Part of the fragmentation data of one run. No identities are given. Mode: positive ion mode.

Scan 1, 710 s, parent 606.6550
strong (>30%): 606.6510
medium (5-30%): 352.3887
weak (<5%): 267.2698 282.3150 284.3337 296.3299 323.3277 324.3308 340.3849 341.3862 354.3775 356.3826 562.6143 604.6351

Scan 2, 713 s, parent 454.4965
strong (>30%): 300.3252
medium (5-30%): 282.3155 301.3296 452.5174
weak (<5%): 116.0589 170.1848 187.0152 200.2375 296.3260 301.2884 302.3295 338.3748 340.3902 367.4236

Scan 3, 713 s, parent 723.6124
strong (>30%): 723.6112
medium (5-30%): 164.0154 267.1134 335.2202 338.3689 368.4097 495.2676 542.4761 551.3245 579.5175

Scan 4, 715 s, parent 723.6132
strong (>30%): 723.6090
medium (5-30%): 685.4482
weak (<5%): 146.9708 207.0340 243.1096 339.2902 375.2534 551.3384

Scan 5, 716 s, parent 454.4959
strong (>30%): 300.3251
medium (5-30%): 282.3145 301.3272 452.5155
weak (<5%): 123.0458 130.0938 132.1427 181.9813 228.2759 283.3143 308.2623 310.3302 328.3633 454.4893

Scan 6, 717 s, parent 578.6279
strong (>30%): 300.3248 578.6251
medium (5-30%): 267.2609 268.2981 284.3009 284.3260 296.3406 301.3282 324.3413 324.3686 326.3776 338.3753 562.6139 576.6358

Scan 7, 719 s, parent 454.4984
strong (>30%): 300.3251
medium (5-30%): 282.3165 301.3299 452.5189
weak (<5%): 301.2917 302.3286 329.3453 366.4069

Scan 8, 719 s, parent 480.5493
strong (>30%): 328.3549 480.5484
medium (5-30%): 329.3611 356.3880
weak (<5%): 228.2690 256.3022 284.3349 296.3450 310.3374 312.3629 355.3745 357.3915 402.4129 419.2028

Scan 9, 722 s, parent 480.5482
strong (>30%): 480.5472
medium (5-30%): 328.3563 356.3845
weak (<5%): 184.2099 256.2992 282.3193 285.3230 310.3593 311.3449 329.3407 340.3937 357.4005 395.4690 478.5371

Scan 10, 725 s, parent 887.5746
strong (>30%): 591.2617 592.2619 609.2726
medium (5-30%): 283.0198 531.2391 532.2431 548.2308 549.2473 559.2381 593.2687 608.2596 610.2802 869.5669 887.5720

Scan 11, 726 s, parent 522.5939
strong (>30%): 522.5945
medium (5-30%): 268.3012 296.3271 520.5847
weak (<5%): 185.9928 239.2356 242.2866 270.3219 284.3351 297.3403 328.3613 356.3895 506.5636 520.3203

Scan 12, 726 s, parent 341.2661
strong (>30%): 341.2660
medium (5-30%): 206.0096 214.0689 218.0769

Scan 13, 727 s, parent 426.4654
strong (>30%): 424.4874
medium (5-30%): 184.2053 254.2852 272.2908 282.3119 284.3286 338.3395 338.3761 339.3757 340.3944 356.3859 357.3985 426.4659
weak (<5%): 300.3324

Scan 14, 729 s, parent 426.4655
strong (>30%): 424.4849
medium (5-30%): 257.2978 284.3352 338.3727 339.3792 356.3865 357.3872
weak (<5%): 172.2032 200.2325 241.8438 274.2919 282.3087 336.3182 340.3778

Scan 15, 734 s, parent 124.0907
strong (>30%): 124.0914
medium (5-30%): 107.0657 122.1002
weak (<5%): 97.0851 106.0570 108.0637 109.0805

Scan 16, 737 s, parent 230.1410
strong (>30%): 124.0910 148.0891 230.1412
medium (5-30%): 107.0640 149.0740 149.0888 172.0886 173.0885 189.1141 213.1150
weak (<5%): 108.0714 125.0950 150.0910 190.1189

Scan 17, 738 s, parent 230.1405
strong (>30%): 124.0905 148.0902 230.1410
medium (5-30%): 107.0636 149.0833 172.0918 189.1145
weak (<5%): 108.0667 125.0931 142.1246 150.0836 189.0750 190.1286 213.1113

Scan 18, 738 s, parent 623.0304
strong (>30%): 477.9906 540.0059 558.0118 623.0323
medium (5-30%): 289.9404 309.9525 331.9530 351.9607 393.9698 413.9768 415.9694 455.9859 475.9949 541.0071

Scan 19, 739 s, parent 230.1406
strong (>30%): 124.0907 230.1413
medium (5-30%): 107.0658 148.0894 149.0844 172.0869 189.1140 190.1016
weak (<5%): 125.0891 131.0637 147.0857 173.0674 173.0897 213.1218

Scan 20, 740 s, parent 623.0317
strong (>30%): 477.9902 540.0052 558.0168 623.0310
medium (5-30%): 269.9370 289.9395 331.9525 351.9627 393.9708 413.9764 415.9749 455.9848 475.9916 541.0114

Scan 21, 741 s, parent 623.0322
strong (>30%): 477.9883 540.0059 623.0309
medium (5-30%): 287.9461 289.9417 331.9525 351.9540 393.9711 413.9762 415.9704 455.9854 475.9912 541.0073 558.0168

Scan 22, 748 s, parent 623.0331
strong (>30%): 477.9888 540.0060 558.0154 623.0314
medium (5-30%): 289.9435 331.9503 351.9583 393.9689 413.9759 415.9717 455.9860 457.9825 475.9920 541.0095

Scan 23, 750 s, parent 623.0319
strong (>30%): 477.9889 540.0054 558.0165 623.0323
medium (5-30%): 289.9432 331.9527 351.9618 393.9707 413.9756 415.9717 455.9873 457.9827 475.9921 541.0079

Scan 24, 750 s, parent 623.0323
strong (>30%): 477.9889 540.0061 623.0318
medium (5-30%): 289.9427 331.9531 351.9586 393.9689 413.9763 415.9731 455.9866 457.9848 475.9937 541.0060 558.0167

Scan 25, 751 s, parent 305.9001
strong (>30%): 226.8943
medium (5-30%): 95.0941 156.9838 172.8625 198.8977 200.8708 207.8994 215.9028 221.9182 224.8975 235.0464 253.8870 254.8890 282.8794

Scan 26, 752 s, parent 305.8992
strong (>30%): 226.8937
medium (5-30%): 115.9631 115.9797 131.9715 180.8896 197.8905 219.8723 224.8957 246.8631 252.8721 254.8846 255.8867 276.8922 282.8897

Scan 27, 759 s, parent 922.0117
strong (>30%): 922.0129
medium (5-30%): 201.8985 250.9422 270.9596 294.9185 316.8915 482.7360 622.0219 665.5400 705.9810 721.8171 759.5887 767.9879 835.7634

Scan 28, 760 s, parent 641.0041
strong (>30%): 602.0252
medium (5-30%): 250.9318 329.9773 338.8433 349.0057 371.9701 538.8267 540.0108 549.8328 555.4990 582.0134 603.0281 622.0280 641.0077

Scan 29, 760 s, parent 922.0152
strong (>30%): 922.0082
medium (5-30%): 266.9626 356.9775 463.9856 622.0258 733.0469
weak (<5%): 105.0737 248.8889 274.9535 301.1475 412.2908 623.0727 632.7891 876.6465

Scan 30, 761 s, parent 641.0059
strong (>30%): 602.0298 603.0290
medium (5-30%): 190.9753 244.9279 250.9382 322.9960 415.2740 486.4141 491.6924 512.2023 582.0284 610.9295 622.0297 641.0023

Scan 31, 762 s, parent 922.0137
strong (>30%): 622.0294 922.0202
medium (5-30%): 251.9408 301.1389 387.0683 505.9408 577.7208 619.8028 621.9831 684.8157 706.0005 837.2476
weak (<5%): 206.0008 799.5548

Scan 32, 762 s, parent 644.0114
strong (>30%): 602.0223 644.0143
medium (5-30%): 242.9554 266.8766 290.9592 362.3007 455.9735 524.1974 540.0178 553.9326 562.0103 582.0190 603.0181 639.9594

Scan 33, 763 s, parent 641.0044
strong (>30%): 602.0225
medium (5-30%): 141.0685 212.9725 371.9653 489.0268 495.4497 503.3054 510.8532 539.9991 546.6973 583.0340 603.0337 622.0305 635.6835

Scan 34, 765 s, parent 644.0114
strong (>30%): 602.0208 644.0118
medium (5-30%): 204.9848 250.9367 256.9285 455.9867 510.2302 517.9933 541.9902 582.0068 601.9549 619.9839 622.0214 637.9940

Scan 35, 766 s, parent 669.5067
strong (>30%): 602.0191 622.0262
medium (5-30%): 248.9094 456.9786 459.1303 475.9908 483.9164 540.0007 603.0135 623.0278 624.0439 639.0015 648.9816 656.9998

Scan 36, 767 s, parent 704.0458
strong (>30%): 602.0201 644.0126
medium (5-30%): 250.9402 346.8621 494.8588 540.0049 582.0230 594.7137 622.0285 622.9926 643.9468 645.0088 646.0044 697.9715

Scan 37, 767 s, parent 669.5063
strong (>30%): 602.0248 622.0329
medium (5-30%): 478.0067 539.9984 541.0114 557.9948 586.3353 601.9115 603.0269 615.5862 623.0316 635.9257 641.0112 641.5305

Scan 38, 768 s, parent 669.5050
strong (>30%): 540.0088 602.0220 622.0299
medium (5-30%): 422.7935 478.0025 502.3648 508.9479 510.4066 518.0052 542.0047 603.0236 618.9656 623.0308 641.0133

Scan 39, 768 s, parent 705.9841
strong (>30%): 644.0165 705.9772
medium (5-30%): 118.0104 203.0522 250.9456 476.7468 495.1437 602.0256 605.1727 622.0239 635.1749 645.0081 690.9653 703.9797

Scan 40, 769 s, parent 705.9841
strong (>30%): 602.0283 644.0120
medium (5-30%): 161.0112 250.9396 256.9682 297.2366 567.7067 622.0364 632.4105 639.7206 645.0137 677.9884 685.9646 705.9893

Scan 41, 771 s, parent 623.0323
strong (>30%): 477.9884 540.0054 558.0165 623.0318
medium (5-30%): 289.9431 331.9532 351.9612 393.9705 413.9761 415.9738 455.9868 457.9833 475.9927 541.0076

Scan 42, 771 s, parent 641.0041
strong (>30%): 602.0258
medium (5-30%): 261.9308 300.9754 455.9846 492.7241 518.0095 539.9955 603.0367 622.0234 640.9965
weak (<5%): 97.0329 149.0548 317.0920 415.9401

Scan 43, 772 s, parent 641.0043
strong (>30%): 602.0231
medium (5-30%): 540.0110 541.0072 582.0168 603.0266 622.0211 641.0128
weak (<5%): 290.9879 429.1673 461.0526 528.8199 541.9811 555.0045 604.0253

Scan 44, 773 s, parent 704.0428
strong (>30%): 602.0247 644.0172
medium (5-30%): 140.0429 243.0504 324.8593 378.2632 498.9330 540.0042 582.0219 622.0325 623.0268 643.9428 645.0279 659.9742

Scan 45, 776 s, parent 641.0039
strong (>30%): 602.0242
medium (5-30%): 603.0234 622.0347
weak (<5%): 288.9485 311.9377 393.9701 455.9777 517.9991 540.0112 562.0148 582.0161 601.9388 623.0364 637.9829

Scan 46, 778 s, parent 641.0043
strong (>30%): 602.0234
medium (5-30%): 518.0012 539.9996 542.0082 582.0161 583.0136 603.0232 622.0410 637.9735 640.9975
weak (<5%): 261.0936 316.9387 378.0786 455.9796

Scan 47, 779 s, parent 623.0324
strong (>30%): 477.9890 540.0057 558.0167 623.0328
medium (5-30%): 289.9424 331.9539 351.9596 393.9691 413.9768 415.9726 455.9872 457.9834 475.9936 541.0076

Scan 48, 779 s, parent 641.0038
strong (>30%): 602.0223 603.0252
medium (5-30%): 337.2116 412.8272 455.9757 477.9899 518.0074 538.0089 540.0074 556.0809 562.0013 582.0251 622.0395 640.9985

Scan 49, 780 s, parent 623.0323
strong (>30%): 477.9885 540.0065 558.0156 623.0323
medium (5-30%): 289.9432 331.9536 351.9591 393.9706 413.9755 415.9721 455.9865 457.9835 475.9941 541.0090

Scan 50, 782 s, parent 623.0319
strong (>30%): 477.9888 540.0050 558.0167 623.0322
medium (5-30%): 289.9424 331.9537 351.9586 393.9698 413.9764 415.9717 455.9870 457.9833 475.9925 541.0081

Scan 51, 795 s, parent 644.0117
strong (>30%): 644.0105
medium (5-30%): 191.9620 223.0020 230.0350 373.1112 517.9810 519.0223 602.0226 603.0121 619.9576 631.0051 636.8228 637.9772 639.9835

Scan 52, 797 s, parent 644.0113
strong (>30%): 602.0201 644.0136
medium (5-30%): 127.0078 290.9835 353.0668 504.1108 518.0029 582.0010 603.0347 619.9782 639.9769
weak (<5%): 332.9353 549.6965 571.7875

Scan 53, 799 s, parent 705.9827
strong (>30%): 602.0244 644.0106 645.0219 705.9868
medium (5-30%): 331.2119 335.1680 502.0423 582.0273 622.0338 637.9805 643.9524 685.9747 686.9315 690.0085

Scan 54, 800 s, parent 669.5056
strong (>30%): 622.0310
medium (5-30%): 450.0662 582.0266 602.0322 623.0289 641.0027 641.9936
weak (<5%): 624.0280 649.0105

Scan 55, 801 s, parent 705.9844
strong (>30%): 602.0150 644.0083 705.9788
medium (5-30%): 323.2306 335.1757 455.9920 541.7919 603.0475 622.0389 645.0159 646.0142 658.9965 677.9823 685.9922

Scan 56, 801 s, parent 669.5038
strong (>30%): 622.0266
medium (5-30%): 289.9296 396.4419 477.9857 509.9420 540.0236 602.0222 603.0337 622.2019 623.0226 624.0219 638.4796 638.9852 641.5219

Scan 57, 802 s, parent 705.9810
strong (>30%): 644.0099
medium (5-30%): 539.9819 582.0167 602.0256 603.0306 622.0259 643.7787 645.0219 685.9908 705.9813
weak (<5%): 440.9745 455.9789 561.9456 623.0259

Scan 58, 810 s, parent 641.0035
strong (>30%): 602.0274
medium (5-30%): 455.9703 540.0114 582.0220 603.0254 641.0055
weak (<5%): 157.0020 286.9711 389.9862 500.0199 538.0120 583.0231 622.0341 638.9823

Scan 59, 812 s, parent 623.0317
strong (>30%): 477.9875 540.0053 558.0165 623.0311
medium (5-30%): 289.9436 331.9527 351.9601 393.9701 413.9756 415.9707 455.9855 457.9804 475.9926 541.0062

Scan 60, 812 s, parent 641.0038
strong (>30%): 602.0257
medium (5-30%): 428.9377 479.9757 517.9952 602.1212 603.0339 641.0123

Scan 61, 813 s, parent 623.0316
strong (>30%): 477.9879 540.0060 558.0164 623.0316
medium (5-30%): 289.9428 331.9524 351.9596 393.9702 413.9756 415.9733 455.9858 457.9827 475.9928 541.0081

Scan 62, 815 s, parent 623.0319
strong (>30%): 477.9877 540.0049 558.0152 623.0318
medium (5-30%): 289.9436 331.9525 351.9576 393.9697 413.9756 415.9718 455.9859 457.9828 475.9929 541.0087

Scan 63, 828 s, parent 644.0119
strong (>30%): 602.0170 644.0108
medium (5-30%): 123.9814 126.0016 454.0074 517.9988 582.0283 603.0372
weak (<5%): 265.1303 371.9757 541.9925 561.9944 562.1012 622.0157

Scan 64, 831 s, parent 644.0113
strong (>30%): 602.0260 644.0135
medium (5-30%): 125.9938 218.0939 331.9564 371.9690 502.9886 517.9958 582.0212 599.9598 603.0011 604.0253 617.9683
weak (<5%): 477.9898

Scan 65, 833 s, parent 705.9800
strong (>30%): 644.0139 705.9752
medium (5-30%): 343.2172 413.0015 490.7960 540.0112 581.9965 582.0430 593.9724 602.0236 603.0206 645.0101 657.9834 677.9995

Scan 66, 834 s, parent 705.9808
strong (>30%): 602.0158 644.0110
medium (5-30%): 455.9795 582.0093 603.0259 621.9873 622.0139 645.0167 705.9875
weak (<5%): 601.9649 685.9839 703.9794

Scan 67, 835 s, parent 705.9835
strong (>30%): 602.0296 644.0069 705.9861
medium (5-30%): 146.0137 176.0697 518.0417 562.0475 582.0118 603.0264 622.0341 645.0117 646.0221 657.9759 685.9761

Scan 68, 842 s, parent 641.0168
strong (>30%): 602.0321 641.0166
medium (5-30%): 135.1190 461.0016 477.9969 496.0073 518.0153 520.0023 540.0092 582.0126 582.0434 603.0318 622.0326 637.9936

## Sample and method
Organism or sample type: Trachymyrmex septentrionalis
Acquired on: impact
Run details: extract: dichloromethane-methanol 2:1; treatment: Trichoderma sp. JKS1884
Dataset: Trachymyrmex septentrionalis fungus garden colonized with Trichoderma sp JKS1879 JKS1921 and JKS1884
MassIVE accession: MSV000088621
